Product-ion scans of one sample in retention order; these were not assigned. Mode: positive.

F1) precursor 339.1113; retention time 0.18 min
105.0350: 15, 163.0735: 7,
269.9264: 4, 290.8979: 8,
295.9187: 6, 296.9208: 4,
308.9101: 5, 314.9298: 5,
337.1042: 100, 339.1094: 9

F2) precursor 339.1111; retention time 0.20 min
105.0352: 16, 163.0759: 6,
269.9210: 4, 290.9001: 7,
296.9191: 3, 299.9047: 4,
308.9078: 10, 313.9312: 4,
337.1059: 100, 339.1102: 4

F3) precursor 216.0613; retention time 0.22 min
77.0405: 18, 84.9605: 15,
95.0506: 26, 105.0349: 97,
160.9905: 15, 179.0026: 47,
191.9426: 14, 194.9460: 16,
197.0121: 100, 200.9462: 25

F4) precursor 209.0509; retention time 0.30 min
84.9610: 19, 102.9710: 8,
105.0355: 65, 138.9669: 14,
142.9864: 9, 149.0603: 20,
156.9753: 29, 174.9854: 100,
184.9695: 34, 197.0148: 9

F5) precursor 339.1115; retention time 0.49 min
105.0341: 16, 163.0746: 9,
269.9200: 3, 270.9219: 3,
272.8857: 3, 290.8935: 4,
295.9196: 3, 308.9109: 7,
337.1051: 100, 339.1114: 7

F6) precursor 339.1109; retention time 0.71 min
105.0358: 6, 163.0757: 7,
269.9193: 5, 290.9024: 6,
308.9091: 10, 313.9305: 4,
314.9264: 4, 326.9205: 3,
337.1045: 100, 339.1087: 4

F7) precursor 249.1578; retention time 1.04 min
136.0744: 100, 154.0837: 6,
174.9859: 6, 179.0016: 5,
197.0151: 8, 198.9284: 6,
200.9470: 13, 215.0259: 7,
216.9449: 5, 234.9513: 59

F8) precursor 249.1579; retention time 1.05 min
105.0352: 6, 136.0739: 100,
154.0863: 6, 182.9386: 5,
191.9398: 5, 197.0124: 7,
200.9466: 9, 215.0235: 9,
216.9421: 10, 234.9521: 45

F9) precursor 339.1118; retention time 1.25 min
105.0341: 13, 163.0760: 8,
252.9082: 4, 270.9186: 4,
290.8999: 4, 299.9008: 4,
308.9068: 8, 313.9275: 5,
314.9214: 4, 337.1049: 100

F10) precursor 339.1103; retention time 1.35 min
105.0333: 12, 163.0748: 9,
290.8962: 5, 294.9195: 5,
295.9169: 4, 299.9045: 4,
308.9094: 10, 313.9241: 5,
337.1054: 100, 339.1061: 5

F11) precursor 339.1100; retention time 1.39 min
105.0337: 9, 163.0755: 8,
258.9597: 5, 269.9234: 5,
290.9007: 6, 294.9165: 6,
299.9065: 5, 308.9082: 10,
337.1045: 100, 339.1128: 5

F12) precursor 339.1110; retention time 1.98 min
105.0344: 10, 258.9616: 4,
290.8991: 6, 291.8988: 4,
294.9153: 4, 296.9147: 4,
299.9055: 4, 308.9070: 9,
337.1052: 100, 339.1137: 9

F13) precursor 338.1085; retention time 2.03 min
197.0126: 15, 215.0247: 14,
258.9045: 17, 276.9131: 23,
290.8994: 21, 294.9199: 93,
296.9198: 24, 308.9036: 22,
312.9330: 47, 338.1069: 100

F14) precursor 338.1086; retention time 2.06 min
258.9012: 16, 276.9087: 33,
290.8971: 28, 294.9184: 86,
296.9189: 20, 299.9003: 21,
308.9084: 55, 312.9292: 93,
317.9377: 18, 338.1088: 100

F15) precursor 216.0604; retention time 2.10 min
95.0506: 14, 105.0360: 100,
158.9284: 11, 160.9910: 43,
174.9824: 12, 179.0023: 37,
193.9471: 12, 194.9473: 15,
197.0126: 64, 198.9321: 14

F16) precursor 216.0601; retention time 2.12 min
77.0396: 23, 84.9598: 16,
95.0505: 27, 105.0349: 100,
160.9913: 17, 179.0032: 47,
193.9491: 13, 194.9455: 13,
197.0126: 64, 200.9509: 16

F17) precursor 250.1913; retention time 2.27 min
81.0720: 9, 116.1072: 9,
184.9715: 8, 197.0134: 7,
198.9294: 14, 200.9505: 10,
202.1067: 5, 215.0260: 9,
216.9397: 14, 234.9516: 100

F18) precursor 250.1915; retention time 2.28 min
84.0819: 6, 116.1082: 7,
197.0119: 9, 198.9303: 9,
200.9463: 9, 202.1048: 9,
215.0231: 21, 216.9427: 8,
234.9505: 100, 235.9498: 6

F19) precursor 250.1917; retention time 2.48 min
84.0829: 13, 102.0913: 27,
116.1069: 26, 123.1180: 12,
197.0133: 17, 198.9286: 12,
200.9464: 17, 215.0221: 9,
216.9404: 21, 234.9520: 100

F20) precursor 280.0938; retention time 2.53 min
92.0505: 33, 108.0450: 57,
122.0717: 7, 124.0876: 100,
125.0903: 10, 156.0120: 50,
186.0341: 17, 204.0441: 67,
205.0467: 7, 213.1136: 20

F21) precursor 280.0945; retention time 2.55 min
92.0505: 38, 108.0452: 61,
122.0718: 8, 124.0877: 100,
125.0903: 9, 156.0121: 48,
186.0339: 15, 204.0444: 57,
205.0469: 6, 213.1141: 19

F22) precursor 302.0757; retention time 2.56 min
124.0881: 26, 145.0636: 35,
146.0692: 29, 204.0467: 31,
212.9209: 24, 226.0271: 47,
230.9319: 42, 248.9411: 53,
266.9523: 23, 302.0763: 100

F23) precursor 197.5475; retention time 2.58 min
92.0506: 20, 107.0597: 24,
108.0446: 31, 138.9628: 16,
156.0117: 18, 156.9742: 35,
174.9839: 100, 176.9798: 31,
180.0439: 68, 182.0241: 15

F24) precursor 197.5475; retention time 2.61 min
92.0506: 19, 93.0575: 28,
107.0615: 27, 108.0455: 70,
156.0116: 19, 156.9734: 38,
174.9827: 100, 176.9811: 38,
180.0455: 89, 194.9926: 19

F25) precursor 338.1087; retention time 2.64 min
204.0464: 19, 215.0221: 22,
276.9083: 28, 290.9021: 23,
294.9158: 100, 296.9158: 19,
301.0733: 20, 308.9092: 23,
312.9293: 89, 338.1086: 76

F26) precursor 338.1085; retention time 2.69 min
105.0367: 10, 197.0104: 10,
276.9086: 15, 290.8982: 17,
294.9186: 90, 296.9183: 16,
299.9000: 9, 308.9096: 14,
312.9287: 61, 338.1094: 100

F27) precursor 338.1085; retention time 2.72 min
215.0194: 18, 269.9189: 11,
276.9099: 31, 290.8997: 12,
294.9190: 96, 295.9173: 20,
296.9137: 13, 308.9057: 11,
312.9284: 63, 338.1067: 100

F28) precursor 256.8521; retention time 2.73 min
81.0704: 16, 84.0822: 20,
102.0922: 100, 123.1175: 36,
145.0500: 42, 202.1086: 48,
216.9412: 14, 234.9515: 81,
236.9505: 14, 252.9598: 19

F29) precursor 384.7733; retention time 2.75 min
84.0802: 8, 102.0918: 100,
103.0944: 8, 123.1174: 30,
145.0497: 8, 202.1073: 51,
228.1178: 5, 284.1860: 11,
336.9130: 7, 384.7779: 10

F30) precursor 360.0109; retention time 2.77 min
81.0702: 14, 84.0812: 11,
99.0444: 28, 102.0930: 62,
105.0349: 35, 123.1166: 28,
146.1187: 89, 159.0658: 100,
163.0761: 54, 164.0785: 10

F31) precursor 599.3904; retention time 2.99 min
102.0922: 50, 123.1175: 15,
128.1079: 8, 202.1077: 11,
216.1238: 33, 298.2004: 19,
385.2689: 31, 386.2711: 9,
416.2297: 9, 599.3899: 100

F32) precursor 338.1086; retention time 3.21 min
145.0494: 23, 202.1073: 34,
260.9136: 13, 276.9154: 23,
290.8943: 23, 294.9211: 87,
295.9238: 13, 308.9086: 22,
312.9286: 44, 338.1095: 100

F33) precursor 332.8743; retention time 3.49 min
105.0350: 40, 106.0369: 7,
123.1178: 6, 145.0505: 7,
149.0606: 100, 150.0637: 18,
159.0671: 5, 202.1057: 9,
216.1225: 7, 294.9180: 10

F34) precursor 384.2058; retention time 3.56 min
89.0599: 25, 145.0508: 8,
149.0601: 11, 202.1076: 9,
233.0677: 9, 277.0912: 8,
299.9022: 8, 332.8925: 8,
381.6972: 14, 384.2037: 100

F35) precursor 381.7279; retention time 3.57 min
144.0782: 59, 161.0634: 59,
177.1131: 63, 196.0877: 100,
207.0542: 79, 240.1157: 62,
251.0788: 92, 332.8951: 78,
359.1841: 94, 359.6926: 64

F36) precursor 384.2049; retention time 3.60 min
72.0826: 4, 156.1392: 10,
157.1438: 3, 178.1213: 17,
183.1494: 15, 184.1505: 6,
205.1322: 100, 206.1325: 7,
215.0285: 2, 384.2097: 2

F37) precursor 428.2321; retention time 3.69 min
89.0604: 7, 133.0857: 6,
177.1124: 7, 207.0540: 5,
251.0817: 6, 277.0971: 6,
425.2215: 23, 425.7240: 14,
426.2223: 8, 428.2330: 100

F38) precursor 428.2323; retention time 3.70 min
89.0605: 15, 133.0875: 14,
233.0723: 6, 251.0806: 8,
277.1003: 7, 370.8771: 5,
425.2224: 27, 425.7233: 19,
426.2210: 6, 428.2323: 100

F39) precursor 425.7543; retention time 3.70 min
89.0603: 48, 105.0334: 35,
133.0874: 100, 177.1107: 32,
215.0230: 27, 233.0722: 48,
251.0818: 29, 277.0994: 32,
365.1453: 52, 403.2086: 48

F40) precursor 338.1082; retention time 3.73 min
123.0794: 88, 258.9612: 24,
269.9224: 36, 276.9100: 33,
278.0841: 68, 294.9203: 84,
295.9171: 33, 308.9064: 36,
312.9262: 85, 338.1084: 100

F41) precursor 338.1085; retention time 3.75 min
123.0796: 84, 213.1131: 19,
214.1186: 18, 276.9081: 22,
278.0836: 81, 279.0874: 25,
294.9199: 97, 312.9300: 57,
314.9360: 19, 338.1092: 100

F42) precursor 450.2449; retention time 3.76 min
133.0867: 10, 149.0593: 11,
177.1127: 6, 196.0866: 5,
337.1046: 7, 414.8622: 7,
447.2358: 13, 447.7372: 12,
448.2416: 7, 450.2439: 100

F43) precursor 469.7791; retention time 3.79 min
89.0609: 63, 102.0925: 71,
123.1171: 24, 128.1052: 24,
133.0876: 100, 144.0780: 28,
177.1129: 34, 350.8722: 21,
428.8467: 19, 447.7328: 20

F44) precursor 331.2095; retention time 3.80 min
105.0346: 32, 137.0043: 3,
149.0600: 100, 150.0638: 10,
269.9217: 5, 299.9023: 4,
329.1948: 5, 331.2093: 41

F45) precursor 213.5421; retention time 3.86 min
84.9604: 72, 92.0493: 53,
105.0352: 56, 108.0442: 69,
142.9848: 56, 170.0550: 48,
172.0901: 25, 197.0126: 30,
198.0208: 36, 212.0354: 100

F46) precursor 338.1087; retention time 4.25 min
215.0246: 18, 276.9065: 23,
290.8997: 19, 294.9163: 100,
295.9148: 17, 308.9057: 32,
309.9012: 13, 312.9326: 68,
313.9338: 14, 338.1079: 88

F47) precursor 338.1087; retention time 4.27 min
179.0009: 11, 269.9221: 15,
276.9057: 24, 294.9171: 42,
296.9185: 12, 308.9085: 18,
312.9284: 37, 314.9294: 11,
317.9354: 10, 338.1074: 100

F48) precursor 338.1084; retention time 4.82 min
290.9004: 14, 292.8994: 19,
294.9197: 70, 295.9226: 15,
308.9076: 18, 312.9299: 32,
317.9336: 14, 338.1080: 100

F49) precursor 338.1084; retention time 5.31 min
294.9160: 57, 308.9112: 36,
312.9146: 14, 329.8894: 14,
338.1099: 100

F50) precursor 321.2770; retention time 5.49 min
133.0665: 3, 139.0754: 6,
209.1511: 100, 210.1547: 11,
269.9168: 4, 299.9016: 4,
321.2756: 11

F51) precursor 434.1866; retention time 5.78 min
107.0856: 21, 119.0861: 100,
120.0888: 10, 129.0558: 8,
133.0659: 7, 135.0812: 60,
166.0403: 7, 203.0216: 8,
233.0747: 7, 303.1194: 21

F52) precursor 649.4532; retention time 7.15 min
337.0606: 3, 337.1058: 31,
338.1082: 6, 649.4493: 100

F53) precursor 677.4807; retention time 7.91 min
337.1027: 6, 338.1136: 3,
365.1359: 12, 366.1446: 4,
677.4807: 100

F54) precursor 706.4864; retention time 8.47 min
184.0745: 30, 365.1375: 12,
644.0115: 19, 706.4852: 100

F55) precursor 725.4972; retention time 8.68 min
542.4832: 6, 666.4868: 9,
706.1506: 7, 706.8265: 8,
725.4987: 100

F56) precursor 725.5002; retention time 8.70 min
365.1399: 5, 389.2595: 5,
542.4845: 10, 706.4805: 8,
725.4982: 100

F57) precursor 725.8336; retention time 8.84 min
380.2579: 2, 389.2517: 3,
438.2859: 2, 438.7917: 2,
447.2892: 3, 497.3500: 2,
525.3503: 3, 542.4898: 4,
706.1430: 3, 725.8340: 100

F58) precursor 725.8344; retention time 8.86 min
233.1746: 2, 351.7280: 2,
430.8448: 3, 438.2915: 3,
542.4932: 2, 666.4791: 2,
706.1486: 3, 722.6712: 2,
723.4973: 2, 725.8342: 100

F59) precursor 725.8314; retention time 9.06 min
409.2661: 2, 409.7702: 2,
438.2799: 2, 467.3087: 2,
496.8426: 2, 505.3367: 2,
621.4205: 2, 679.4706: 2,
706.1473: 2, 725.8351: 100

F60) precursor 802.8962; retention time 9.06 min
184.0718: 6, 226.9538: 4,
409.2687: 4, 438.2815: 5,
467.3080: 4, 496.3355: 4,
783.8568: 4, 802.8864: 100

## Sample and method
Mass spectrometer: impact
Run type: blank
Method: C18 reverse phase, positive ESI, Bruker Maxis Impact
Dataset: SEED Grants - - Fecal
Keywords: GNPS, SEED Grants, Metabolomics, Fecal
